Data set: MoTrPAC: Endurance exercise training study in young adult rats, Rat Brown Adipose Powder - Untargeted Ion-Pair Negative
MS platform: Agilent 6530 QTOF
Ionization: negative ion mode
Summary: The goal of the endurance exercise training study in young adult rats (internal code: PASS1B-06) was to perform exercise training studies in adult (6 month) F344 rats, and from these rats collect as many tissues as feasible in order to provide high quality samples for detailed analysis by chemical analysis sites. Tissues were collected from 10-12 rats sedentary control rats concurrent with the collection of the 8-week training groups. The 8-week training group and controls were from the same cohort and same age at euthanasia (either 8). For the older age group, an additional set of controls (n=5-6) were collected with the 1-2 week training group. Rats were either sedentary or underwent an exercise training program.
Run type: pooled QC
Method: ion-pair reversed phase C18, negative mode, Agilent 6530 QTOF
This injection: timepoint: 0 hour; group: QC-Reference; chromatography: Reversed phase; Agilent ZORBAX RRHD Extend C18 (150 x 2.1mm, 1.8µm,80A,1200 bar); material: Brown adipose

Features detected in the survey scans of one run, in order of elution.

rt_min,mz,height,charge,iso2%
4.09,370.922,2.2e3,-,-
4.09,587.937,2.2e3,-,-
4.09,176.988,1.9e3,-,-
4.11,476.964,3.3e3,-,-
4.11,592.940,2.6e3,-,-
4.11,440.968,2.4e3,-,-
4.11,674.944,1.8e3,-,-
4.12,216.854,5.1e3,-,-
4.12,422.997,4.6e3,-,-
4.12,516.955,4.5e3,-,-
4.12,534.922,2.7e3,1,67
4.12,608.908,2.0e3,-,-
4.12,603.808,1.9e3,-,-
4.12,305.024,1.8e3,-,-
4.14,316.979,6.9e3,-,-
4.14,232.869,4.5e3,-,-
4.14,412.933,2.4e3,-,-
4.14,296.900,2.3e3,-,-
4.14,532.920,2.2e3,-,-
4.14,573.967,2.0e3,-,-
4.16,529.923,5.5e3,-,-
4.16,605.909,2.7e3,-,-
4.16,687.911,2.4e3,-,-
4.16,656.953,2.1e3,-,-
4.16,552.885,2.0e3,-,-
4.16,530.916,1.8e3,-,-
4.17,374.992,6.2e3,-,-
4.17,593.951,2.5e3,-,-
4.17,491.964,2.3e3,-,-
4.17,616.927,2.1e3,-,-
4.17,396.876,1.9e3,-,-
4.17,680.958,1.9e3,-,-
4.19,398.982,7.0e3,-,-
4.19,474.968,6.4e3,1,-
4.19,574.951,3.0e3,1,-
4.19,450.921,2.1e3,-,-
4.19,371.886,1.9e3,-,-
4.19,523.909,1.9e3,-,-
4.21,556.971,4.6e3,-,-
4.21,492.946,3.6e3,-,-
4.21,576.938,3.0e3,-,-
4.21,638.972,2.9e3,-,-
4.21,518.951,2.6e3,-,-
4.21,471.938,2.0e3,-,-
4.21,734.912,2.0e3,-,-
4.21,545.015,1.8e3,-,-
4.22,429.949,5.1e3,-,-
4.22,463.013,4.1e3,-,-
4.22,598.958,3.8e3,1,-
4.22,611.925,2.7e3,-,-
4.22,436.950,2.1e3,-,-
4.22,610.908,2.0e3,-,-
4.22,694.910,1.8e3,1,-
4.24,416.979,3.5e3,-,-
4.24,531.920,3.1e3,-,-
4.24,494.937,2.6e3,-,-
4.24,352.948,2.6e3,-,-
4.24,390.859,2.3e3,-,-
4.24,562.986,2.0e3,-,-
4.24,472.864,1.9e3,-,-
4.24,554.873,1.9e3,-,-
4.24,303.902,1.8e3,-,-
4.25,511.952,4.4e3,-,-
4.25,574.945,3.9e3,1,-
4.25,456.995,3.9e3,-,-
4.25,373.990,3.4e3,-,-
4.25,538.998,3.0e3,-,-
4.25,692.913,2.2e3,-,-
4.27,392.965,6.3e3,-,-
4.27,455.994,3.3e3,-,-
4.27,531.979,2.3e3,-,-
4.27,234.865,2.1e3,-,-
4.27,525.897,2.0e3,-,-
4.27,449.975,1.9e3,-,-
4.27,732.930,1.9e3,-,-
4.29,236.972,7.1e3,-,-
4.29,368.923,2.7e3,-,-
4.29,314.873,2.1e3,-,-
4.29,431.944,2.1e3,-,-
4.29,530.924,2.0e3,-,-
4.32,394.003,2.0e3,-,-
4.35,231.956,4.5e3,-,-
4.35,303.014,4.0e3,-,-
4.35,282.085,3.0e3,-,-
4.35,247.971,2.5e3,-,-
4.37,287.050,5.2e3,-,-
4.37,229.998,4.9e3,-,-
4.37,317.980,3.3e3,-,-
4.37,200.973,2.6e3,-,-
4.39,386.987,3.1e3,1,-
4.39,480.944,1.8e3,-,-
4.39,487.964,1.8e3,-,-
4.40,199.851,3.5e3,-,-
4.42,266.946,7.4e3,-,-
4.45,335.049,3.6e3,-,-
4.45,342.983,2.7e3,-,-
4.45,166.012,2.2e3,-,-
4.47,364.966,3.4e3,-,-
4.47,325.010,2.6e3,-,-
4.47,449.920,2.2e3,-,-
4.47,400.981,1.9e3,-,-
4.49,373.024,2.3e3,-,-
4.49,587.937,1.8e3,-,-
4.50,380.959,2.1e3,-,-
4.50,282.955,2.1e3,-,-
4.50,366.959,1.9e3,-,-
4.50,300.953,1.9e3,-,-
4.55,341.000,3.3e3,-,-
4.55,586.932,2.0e3,-,-
4.55,462.959,1.9e3,-,-
4.57,476.965,2.5e3,-,-
4.57,607.904,1.8e3,-,-
4.59,381.009,5.8e3,-,-
4.59,498.985,3.7e3,-,-
4.59,365.136,3.4e3,-,-
4.59,463.012,3.4e3,-,-
4.59,638.971,2.3e3,-,-
4.59,650.925,1.9e3,-,-
4.60,447.922,5.6e3,-,-
4.60,474.968,5.1e3,-,-
4.60,456.996,3.2e3,-,-
4.60,538.998,2.4e3,-,-
4.60,593.948,1.9e3,-,-
4.60,705.893,1.8e3,-,-
4.62,531.979,2.5e3,-,-
4.62,580.985,2.3e3,-,-
4.62,390.858,2.0e3,-,-
4.62,532.922,2.0e3,-,-
4.62,598.957,2.0e3,-,-
4.62,363.923,1.9e3,-,-
4.62,613.919,1.9e3,1,-
4.62,450.926,1.8e3,-,-
4.64,480.985,4.2e3,-,-
4.64,394.962,2.8e3,-,-
4.64,349.939,2.8e3,-,-
4.64,318.975,2.7e3,-,-
4.64,494.935,2.5e3,-,-
4.64,592.936,2.3e3,-,-
4.64,525.900,2.3e3,-,-
4.64,510.936,2.2e3,-,-
4.64,234.865,2.0e3,-,-
4.64,536.922,2.0e3,-,-
4.64,687.912,1.9e3,-,-
4.64,156.945,1.8e3,-,-
4.65,556.970,4.2e3,-,-
4.65,400.978,2.8e3,-,-
4.65,558.964,2.3e3,-,-
4.67,611.925,2.4e3,-,-
4.67,471.938,2.0e3,-,-
4.70,604.041,2.2e3,-,-
4.70,570.926,1.8e3,-,-
4.70,419.931,1.8e3,-,-
4.72,422.037,5.4e3,1,49
4.72,419.030,3.8e3,-,-
4.72,331.090,3.2e3,-,-
4.72,436.148,3.1e3,-,-
4.72,255.105,2.8e3,-,-
4.72,552.974,2.5e3,-,-
4.72,480.050,2.5e3,-,-
4.72,591.123,2.4e3,-,-
4.72,609.097,2.2e3,-,-
4.72,562.052,1.9e3,-,-
4.72,334.920,1.8e3,-,-
4.72,124.008,1.8e3,-,-
4.74,351.132,7.2e3,-,-
4.74,340.033,7.0e3,-,-
4.74,427.119,5.3e3,1,-
4.74,442.084,5.1e3,-,-
4.74,509.122,4.3e3,-,-
4.74,445.091,4.1e3,-,-
4.74,173.102,3.7e3,-,-
4.74,451.113,3.6e3,-,-
4.74,498.019,3.5e3,-,-
4.74,500.003,3.4e3,-,-
4.74,342.029,3.3e3,-,-
4.74,527.094,3.2e3,-,-
4.74,360.162,3.2e3,-,-
4.74,337.927,3.0e3,-,-
4.74,486.067,2.9e3,-,-
4.74,454.998,2.7e3,-,-
4.74,173.962,2.7e3,-,-
4.74,280.013,2.7e3,-,-
4.74,443.088,2.6e3,-,-
4.74,328.078,2.6e3,-,-
4.74,379.975,2.6e3,-,-
4.74,377.937,2.5e3,-,-
4.74,446.053,2.3e3,-,-
4.74,485.032,2.1e3,-,-
4.74,537.001,2.1e3,-,-
4.74,614.179,2.1e3,-,-
4.74,603.077,2.0e3,-,-
4.74,447.088,2.0e3,-,-
4.74,540.007,2.0e3,-,-
4.74,597.997,2.0e3,-,-
4.74,413.094,1.8e3,-,-
4.74,583.032,1.8e3,-,-
4.75,404.064,6.9e3,-,-
4.75,504.039,4.3e3,-,-
4.75,372.992,2.9e3,-,-
4.75,580.027,2.8e3,-,-
